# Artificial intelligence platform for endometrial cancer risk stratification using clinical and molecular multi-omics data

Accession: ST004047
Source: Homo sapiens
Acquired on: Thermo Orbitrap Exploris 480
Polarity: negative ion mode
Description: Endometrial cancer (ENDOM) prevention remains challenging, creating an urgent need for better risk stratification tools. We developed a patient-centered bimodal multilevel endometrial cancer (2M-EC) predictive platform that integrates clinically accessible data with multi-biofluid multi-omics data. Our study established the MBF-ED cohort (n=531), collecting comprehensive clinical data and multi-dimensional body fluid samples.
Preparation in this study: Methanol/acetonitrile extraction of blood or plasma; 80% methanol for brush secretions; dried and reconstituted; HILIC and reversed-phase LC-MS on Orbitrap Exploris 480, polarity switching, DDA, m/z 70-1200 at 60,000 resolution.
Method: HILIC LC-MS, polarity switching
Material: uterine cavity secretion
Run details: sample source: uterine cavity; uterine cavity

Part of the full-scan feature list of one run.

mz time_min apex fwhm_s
596.305 3.75 4.5e5 11
562.313 3.75 3.3e5 15
206.155 3.77 5.2e5 34
538.269 3.77 4.1e5 19
536.253 3.77 3.4e5 5
466.330 3.78 2.0e6 5
540.367 3.78 1.1e6 5
170.082 3.78 3.0e5 9
116.072 3.78 2.9e5 8
144.067 3.79 3.3e6 6
98.027 3.79 5.7e5 8
344.017 3.79 4.5e5 10
325.042 3.79 4.3e5 7
526.316 3.79 4.3e5 6
236.004 3.79 3.7e5 7
269.130 3.79 2.6e5 7
273.128 3.79 2.4e5 5
313.119 3.80 3.3e6 12
252.088 3.80 5.9e5 5
158.082 3.80 5.8e5 7
450.263 3.81 9.7e5 5
275.104 3.81 7.9e5 5
510.237 3.81 2.5e5 5
143.108 3.82 6.3e5 8
340.188 3.84 6.2e5 7
438.299 3.84 5.3e5 5
122.976 3.87 1.5e6 9
388.088 3.87 4.3e5 5
365.051 3.87 3.9e5 4
345.146 3.87 3.0e5 12
289.056 3.87 2.8e5 5
639.139 3.87 2.4e5 3
349.077 3.88 2.0e6 3
112.988 3.88 1.3e6 71
235.082 3.88 3.6e5 8
575.110 3.88 2.8e5 7
305.047 3.88 2.6e5 5
135.031 3.89 3.0e6 8
325.032 3.89 2.7e6 9
535.154 3.89 1.3e6 6
341.006 3.89 5.7e5 8
615.095 3.90 9.8e5 8
488.092 3.90 9.2e5 7
631.068 3.90 8.7e5 7
283.069 3.90 6.7e5 5
484.112 3.90 6.5e5 6
457.150 3.90 4.0e5 5
136.007 3.90 3.5e5 6
573.110 3.91 2.7e6 7
352.051 3.91 1.5e6 9
122.976 3.91 1.4e6 31
847.199 3.91 1.4e6 6
863.173 3.91 1.0e6 6
210.038 3.91 4.8e5 15
368.025 3.91 3.8e5 9
215.140 3.91 3.8e5 6
921.131 3.91 3.2e5 6
1153.234 3.91 3.0e5 5
879.146 3.91 2.7e5 5
366.999 3.91 2.6e5 7
379.087 3.92 3.6e6 6
558.139 3.92 1.7e6 7
303.050 3.92 9.3e5 7
330.069 3.92 5.6e5 5
905.157 3.92 2.7e5 7
254.034 3.92 2.7e5 9
186.114 3.93 8.6e5 7
633.067 3.93 3.9e5 7
617.092 3.93 3.6e5 7
84.046 3.93 3.0e5 9
395.061 3.94 9.6e5 7
191.038 3.94 2.9e5 7
174.023 3.94 2.7e5 9
220.029 3.94 2.7e5 12
224.061 3.94 2.5e5 6
71.014 3.95 1.7e6 9
223.009 3.95 9.6e5 7
222.011 3.95 7.3e5 7
115.921 3.95 4.4e5 13
256.975 3.95 4.4e5 7
176.014 3.95 3.8e5 7
343.003 3.95 2.7e5 9
262.025 3.97 2.5e6 7
284.007 3.97 9.3e5 8
244.999 3.97 2.7e5 3
155.010 3.98 7.1e5 6
243.968 3.98 5.0e5 7
146.983 3.98 2.9e5 13
299.981 3.98 2.6e5 7
186.046 3.99 2.7e6 7
263.059 3.99 5.5e5 7
148.991 3.99 5.0e5 5
220.023 3.99 3.8e5 7
169.062 3.99 3.7e5 37
217.012 4.00 2.0e6 8
208.062 4.00 1.2e6 7
241.001 4.00 9.6e5 7
496.305 4.00 6.5e5 9
298.990 4.00 5.8e5 8
600.352 4.00 5.2e5 7
